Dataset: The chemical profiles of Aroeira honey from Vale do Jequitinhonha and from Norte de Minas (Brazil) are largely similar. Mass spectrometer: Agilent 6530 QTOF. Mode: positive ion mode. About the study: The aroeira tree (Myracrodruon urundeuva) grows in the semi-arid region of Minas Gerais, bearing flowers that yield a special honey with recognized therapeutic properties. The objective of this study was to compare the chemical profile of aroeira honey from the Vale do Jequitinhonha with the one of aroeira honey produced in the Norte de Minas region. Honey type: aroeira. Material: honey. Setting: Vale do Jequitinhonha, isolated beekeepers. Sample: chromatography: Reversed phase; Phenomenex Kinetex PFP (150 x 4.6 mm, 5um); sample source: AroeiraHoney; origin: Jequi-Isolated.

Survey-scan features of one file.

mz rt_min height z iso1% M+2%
217.103 9.53 1.6e3 - - -
265.022 9.53 1.3e3 - - -
141.958 9.53 1.3e3 - - -
240.942 9.54 2.6e3 - - -
162.112 9.54 1.4e3 - - -
121.097 9.54 1.1e3 - - -
233.130 9.55 1.9e3 - - -
347.126 9.56 2.5e3 - - -
110.071 9.56 1.9e3 - - -
216.979 9.56 1.0e3 - - -
140.957 9.56 1.0e3 - - -
371.167 9.56 3.6e3 1 23 -
116.050 9.56 2.2e3 - - -
162.056 9.56 1.8e3 - - -
127.073 9.56 1.4e3 - - -
120.045 9.57 2.6e3 - - -
445.796 9.57 2.0e3 1 39 -
349.101 9.57 1.9e3 - - -
421.167 9.57 1.3e3 - - -
321.093 9.57 1.2e3 - - -
172.039 9.58 1.4e3 - - -
477.819 9.58 1.1e3 - - -
265.134 9.59 2.6e3 - - -
353.301 9.59 9.8e2 - - -
285.119 9.59 9.5e2 - - -
112.955 9.60 1.4e3 - - -
348.129 9.60 1.0e3 - - -
394.140 9.61 2.9e3 1 26 -
427.185 9.61 2.1e3 - - -
284.110 9.61 1.7e3 - - -
335.100 9.61 1.4e3 - - -
124.039 9.61 1.1e3 - - -
123.116 9.61 1.0e3 - - -
260.092 9.62 3.1e3 - - -
360.136 9.62 2.3e3 - - -
173.108 9.62 2.3e3 - - -
128.049 9.62 2.1e3 - - -
118.065 9.62 1.9e3 - - -
116.932 9.62 1.5e3 - - -
361.130 9.62 1.4e3 - - -
311.140 9.62 1.4e3 - - -
214.179 9.62 1.3e3 - - -
367.069 9.62 1.2e3 - - -
138.964 9.62 1.0e3 - - -
161.068 9.62 1.9e3 - - -
230.010 9.62 1.9e3 - - -
336.108 9.62 1.1e3 - - -
458.201 9.63 3.9e3 1 23 -
319.173 9.63 2.5e3 - - -
425.188 9.63 1.5e3 - - -
331.130 9.63 1.3e3 - - -
258.114 9.63 1.2e3 - - -
365.108 9.63 1.2e3 - - -
232.134 9.64 3.6e3 - - -
123.081 9.64 2.2e3 - - -
149.059 9.64 1.8e3 - - -
112.957 9.64 1.7e3 - - -
350.110 9.64 1.6e3 - - -
425.193 9.64 1.2e3 - - -
213.068 9.64 1.1e3 - - -
391.285 9.65 1.7e3 1 32 -
331.125 9.65 1.5e3 - - -
409.183 9.65 1.2e3 - - -
149.096 9.65 1.2e3 - - -
353.108 9.65 1.1e3 - - -
162.111 9.65 9.9e2 - - -
225.156 9.65 9.8e2 - - -
276.180 9.66 1.5e3 - - -
214.182 9.66 1.1e3 - - -
393.204 9.66 9.9e2 - - -
166.086 9.67 3.3e3 - - -
265.025 9.67 1.4e3 - - -
133.102 9.67 1.1e3 - - -
414.276 9.67 1.0e3 - - -
334.222 9.67 3.4e3 - - -
171.091 9.67 3.0e3 - - -
267.113 9.67 2.7e3 1 20 -
244.942 9.67 2.0e3 - - -
103.055 9.67 1.4e3 - - -
405.157 9.67 1.1e3 - - -
181.077 9.68 4.1e3 1 16 -
273.097 9.68 1.6e3 - - -
399.129 9.68 1.2e3 - - -
265.132 9.68 1.1e3 - - -
341.264 9.68 9.6e2 - - -
367.128 9.69 1.7e3 - - -
209.117 9.69 1.3e3 - - -
164.071 9.69 1.2e3 - - -
350.254 9.69 1.1e3 - - -
245.132 9.69 9.9e2 - - -
132.081 9.70 1.2e3 - - -
217.105 9.70 1.1e3 - - -
124.962 9.70 9.8e2 - - -
263.119 9.71 2.7e3 - - -
347.085 9.71 2.0e3 - - -
291.124 9.71 1.2e3 - - -
134.893 9.71 1.1e3 - - -
149.058 9.72 1.9e3 - - -
111.088 9.72 1.6e3 - - -
141.090 9.72 1.1e3 - - -
137.059 9.72 1.1e3 - - -
123.045 9.72 1.1e3 - - -
439.186 9.72 9.5e2 - - -
160.076 9.73 2.0e3 - - -
305.158 9.73 9.8e2 - - -
303.141 9.73 2.0e3 - - -
271.087 9.73 1.6e3 - - -
315.156 9.73 1.5e3 - - -
137.965 9.73 1.2e3 - - -
340.256 9.73 1.1e3 - - -
388.131 9.73 1.1e3 - - -
123.116 9.74 1.2e3 - - -
158.095 9.74 9.6e2 - - -
162.112 9.75 1.0e3 - - -
289.160 9.76 2.0e3 - - -
514.161 9.76 1.8e3 - - -
261.128 9.76 1.6e3 - - -
353.148 9.76 1.4e3 - - -
128.106 9.76 1.2e3 - - -
367.133 9.76 9.8e2 - - -
333.152 9.77 2.4e3 - - -
329.172 9.77 1.7e3 - - -
315.153 9.77 1.5e3 - - -
533.221 9.77 1.1e3 1 50 -
249.110 9.77 1.0e3 - - -
253.105 9.78 3.2e3 - - -
171.056 9.78 2.8e3 - - -
367.073 9.78 1.3e3 - - -
399.126 9.78 1.2e3 - - -
261.045 9.78 1.2e3 - - -
365.105 9.78 9.9e2 - - -
111.082 9.78 1.5e3 - - -
127.074 9.78 1.1e3 - - -
151.112 9.78 1.1e3 - - -
398.153 9.78 9.9e2 - - -
415.256 9.79 2.3e3 - - -
432.282 9.79 2.3e3 1 26 -
284.110 9.79 1.7e3 - - -
299.140 9.79 1.2e3 - - -
111.045 9.79 1.1e3 - - -
217.103 9.79 1.0e3 - - -
195.092 9.80 2.1e3 - - -
335.104 9.80 1.3e3 - - -
204.104 9.80 1.1e3 - - -
243.113 9.81 2.8e3 - - -
309.160 9.81 2.7e3 - - -
311.113 9.81 1.9e3 - - -
151.075 9.81 1.1e3 - - -
229.098 9.82 1.3e3 - - -
153.138 9.82 1.2e3 - - -
213.101 9.82 1.1e3 - - -
328.164 9.82 1.0e3 - - -
324.134 9.83 3.6e3 1 34 -
381.144 9.83 3.1e3 - - -
310.164 9.83 1.5e3 - - -
109.066 9.83 1.3e3 - - -
501.152 9.83 1.1e3 - - -
161.096 9.83 9.9e2 - - -
293.103 9.83 9.8e2 - - -
469.167 9.83 9.5e2 - - -
216.981 9.83 1.1e3 - - -
123.080 9.83 1.1e3 - - -
225.110 9.83 1.0e3 - - -
273.122 9.84 2.4e3 - - -
136.112 9.84 1.2e3 - - -
353.159 9.84 1.1e3 - - -
273.125 9.85 2.4e3 - - -
439.184 9.85 1.6e3 - - -
368.205 9.85 1.1e3 - - -
223.093 9.85 1.0e3 - - -
188.071 9.85 9.4e2 - - -
293.129 9.86 1.9e3 - - -
135.078 9.86 1.0e3 - - -
188.107 9.86 9.5e2 - - -
279.162 9.86 9.4e2 - - -
451.215 9.87 1.7e3 - - -
374.149 9.87 1.3e3 - - -
353.120 9.87 9.8e2 - - -
161.069 9.88 2.9e3 - - -
128.070 9.88 1.8e3 - - -
175.087 9.88 1.2e3 - - -
305.158 9.88 9.9e2 - - -
513.159 9.89 4.0e3 1 28 -
250.145 9.89 1.0e3 - - -
204.140 9.89 1.2e3 - - -
272.128 9.90 2.0e3 - - -
149.059 9.90 1.8e3 - - -
123.081 9.90 1.2e3 - - -
133.065 9.90 9.9e2 - - -
131.085 9.91 4.1e3 - - -
334.107 9.91 3.9e3 - - -
307.116 9.91 1.9e3 - - -
251.089 9.91 1.2e3 - - -
192.112 9.91 9.6e2 - - -
121.098 9.92 1.9e3 - - -
247.065 9.92 1.6e3 - - -
262.108 9.92 1.4e3 - - -
107.050 9.92 1.4e3 - - -
163.112 9.92 1.4e3 - - -
167.106 9.92 1.3e3 - - -
227.128 9.92 1.3e3 - - -
372.223 9.92 1.2e3 - - -
533.220 9.92 1.0e3 - - -
149.096 9.93 3.9e3 - - -
153.055 9.93 1.8e3 - - -
297.100 9.93 1.8e3 - - -
121.101 9.93 1.7e3 - - -
210.117 9.93 1.6e3 - - -
145.101 9.93 1.4e3 - - -
355.198 9.93 1.3e3 - - -
170.119 9.93 1.2e3 - - -
217.108 9.93 1.1e3 - - -
191.106 9.94 2.8e3 - - -
161.061 9.94 1.4e3 - - -
212.082 9.94 1.1e3 - - -
111.044 9.94 1.1e3 - - -
271.091 9.94 1.0e3 - - -
352.213 9.94 2.8e3 - - -
142.122 9.94 2.2e3 - - -
297.094 9.94 1.7e3 - - -
125.095 9.94 1.2e3 - - -
265.099 9.94 9.6e2 - - -
304.177 9.95 3.6e3 - - -
393.299 9.95 1.4e3 - - -
304.079 9.95 1.1e3 - - -
132.084 9.95 1.0e3 - - -
225.111 9.95 9.8e2 - - -
360.106 9.96 2.8e3 - - -
167.034 9.96 1.2e3 - - -
304.119 9.97 1.1e3 - - -
323.142 9.97 9.8e2 - - -
159.067 9.98 1.7e3 - - -
335.102 9.98 1.6e3 - - -
391.159 9.99 1.5e3 - - -
104.050 9.99 1.1e3 - - -
153.092 9.99 1.0e3 - - -
226.144 9.99 9.4e2 - - -
109.102 10.00 3.8e3 - - -
324.125 10.00 3.1e3 - - -
399.155 10.00 2.2e3 - - -
137.966 10.00 1.0e3 - - -
384.155 10.00 2.6e3 - - -
194.117 10.00 1.7e3 - - -
259.155 10.00 1.5e3 - - -
315.156 10.00 1.5e3 - - -
216.978 10.00 1.3e3 - - -
137.095 10.00 1.1e3 - - -
201.124 10.00 1.0e3 - - -
110.105 10.00 9.9e2 - - -
308.113 10.01 1.9e3 - - -
388.133 10.01 1.4e3 - - -
119.087 10.01 1.3e3 - - -
289.084 10.02 1.2e3 - - -
371.125 10.03 1.1e3 - - -
373.040 10.03 1.0e3 - - -
393.109 10.04 1.9e3 - - -
333.182 10.04 1.7e3 - - -
137.059 10.05 1.3e3 - - -
230.081 10.05 1.2e3 - - -
186.149 10.05 1.3e3 - - -
122.068 10.05 1.1e3 - - -
155.033 10.05 1.1e3 - - -
500.149 10.05 1.1e3 - - -
123.117 10.05 1.1e3 - - -
308.136 10.06 1.9e3 - - -
350.102 10.06 1.0e3 - - -
363.199 10.07 3.2e3 - - -
179.070 10.07 2.1e3 - - -
150.127 10.07 1.3e3 - - -
151.077 10.07 1.2e3 - - -
259.149 10.07 1.2e3 - - -
477.823 10.07 9.4e2 - - -
209.114 10.08 3.9e3 - - -
255.108 10.08 3.4e3 - - -
245.078 10.08 1.4e3 - - -
110.069 10.08 1.2e3 - - -
363.122 10.08 1.2e3 - - -
126.948 10.08 1.1e3 - - -
245.099 10.08 9.9e2 - - -
367.129 10.09 2.8e3 1 36 -
151.112 10.09 1.7e3 - - -
343.131 10.09 1.4e3 - - -
158.096 10.09 1.2e3 - - -
305.159 10.09 1.1e3 - - -
138.965 10.09 1.1e3 - - -
473.830 10.09 1.1e3 - - -
132.045 10.10 4.2e3 - - -
136.076 10.10 2.9e3 - - -
231.078 10.10 2.4e3 - - -
160.076 10.10 1.8e3 - - -
429.030 10.10 1.4e3 - - -
204.064 10.10 1.4e3 - - -
184.006 10.10 1.3e3 - - -
321.123 10.10 1.1e3 - - -
399.074 10.10 9.8e2 - - -
150.091 10.10 3.5e3 - - -
423.086 10.10 3.4e3 1 28 -
133.064 10.10 2.6e3 - - -
176.070 10.10 1.9e3 - - -
189.042 10.10 1.8e3 - - -
207.097 10.10 1.2e3 - - -
341.212 10.10 1.2e3 - - -
156.042 10.10 1.2e3 - - -
184.073 10.10 1.2e3 - - -
124.991 10.10 1.1e3 - - -
273.128 10.10 9.5e2 - - -
162.092 10.11 2.0e3 - - -
377.087 10.11 1.8e3 - - -
266.117 10.11 1.1e3 - - -
289.160 10.11 1.1e3 - - -
148.075 10.12 3.3e3 - - -
300.124 10.12 2.3e3 - - -
188.039 10.12 1.6e3 - - -
314.129 10.13 3.5e3 - - -
103.055 10.13 2.3e3 - - -
311.112 10.13 2.3e3 - - -
367.072 10.13 2.3e3 - - -
476.306 10.13 2.1e3 - - -
238.044 10.13 1.6e3 - - -
232.027 10.13 1.6e3 - - -
127.038 10.13 1.3e3 - - -
114.091 10.13 1.3e3 - - -
166.089 10.13 9.9e2 - - -
333.187 10.14 2.2e3 - - -
459.279 10.14 1.7e3 - - -
425.170 10.15 3.1e3 1 29 -
111.092 10.15 1.4e3 - - -
308.114 10.16 2.0e3 - - -
180.101 10.16 1.9e3 - - -
109.072 10.16 1.5e3 - - -
273.097 10.16 1.3e3 - - -
211.029 10.17 2.0e3 - - -
333.147 10.17 2.0e3 - - -
261.128 10.17 1.5e3 - - -
309.201 10.17 1.1e3 - - -
307.108 10.17 1.0e3 - - -
346.089 10.17 9.5e2 - - -
227.110 10.18 2.5e3 - - -
329.171 10.18 1.8e3 1 33 -
303.146 10.18 1.5e3 - - -
159.011 10.18 1.3e3 - - -
414.170 10.18 1.2e3 - - -
409.181 10.19 1.7e3 - - -
388.127 10.19 1.3e3 - - -
134.060 10.20 2.5e3 - - -
213.074 10.20 1.3e3 - - -
477.823 10.20 9.8e2 - - -
209.155 10.21 2.0e3 - - -
495.242 10.21 1.5e3 - - -
161.061 10.21 1.2e3 - - -
259.152 10.21 1.1e3 - - -
923.014 10.21 2.4e3 - - -
130.064 10.21 2.1e3 - - -
279.159 10.21 1.6e3 - - -
110.071 10.21 1.3e3 - - -
186.151 10.21 1.2e3 - - -
274.106 10.21 1.1e3 - - -
181.085 10.22 2.4e3 - - -
125.096 10.22 1.1e3 - - -
365.108 10.22 9.8e2 - - -
433.134 10.22 9.6e2 - - -
347.122 10.23 2.2e3 - - -
241.097 10.23 1.7e3 - - -
249.148 10.23 1.6e3 - - -
354.151 10.23 1.2e3 - - -
111.042 10.23 1.1e3 - - -
353.304 10.23 1.1e3 - - -
257.134 10.23 1.0e3 - - -
152.982 10.24 1.3e3 - - -
353.151 10.25 2.4e3 - - -
175.087 10.25 1.2e3 - - -
105.034 10.25 1.1e3 - - -
153.138 10.25 1.1e3 - - -
126.948 10.25 9.5e2 - - -
158.059 10.26 2.4e3 - - -
388.134 10.26 1.1e3 - - -
146.060 10.27 2.4e3 - - -
297.098 10.27 1.9e3 - - -
293.132 10.27 1.4e3 - - -
321.125 10.27 1.2e3 - - -
159.068 10.27 1.1e3 - - -
167.035 10.27 1.1e3 - - -
325.121 10.27 1.0e3 - - -
223.096 10.27 1.0e3 - - -
394.175 10.27 1.4e3 - - -
186.148 10.27 1.1e3 - - -
150.128 10.27 1.1e3 - - -
348.106 10.28 2.9e3 - - -
324.124 10.28 2.7e3 - - -
165.127 10.28 2.4e3 - - -
309.110 10.28 2.1e3 - - -
161.133 10.28 2.0e3 - - -
323.141 10.28 1.6e3 - - -
135.116 10.28 1.5e3 - - -
137.964 10.28 1.0e3 - - -
144.045 10.28 1.0e3 - - -
189.128 10.29 3.7e3 - - -
119.085 10.29 2.6e3 - - -
416.250 10.29 1.5e3 - - -
475.208 10.29 1.3e3 - - -
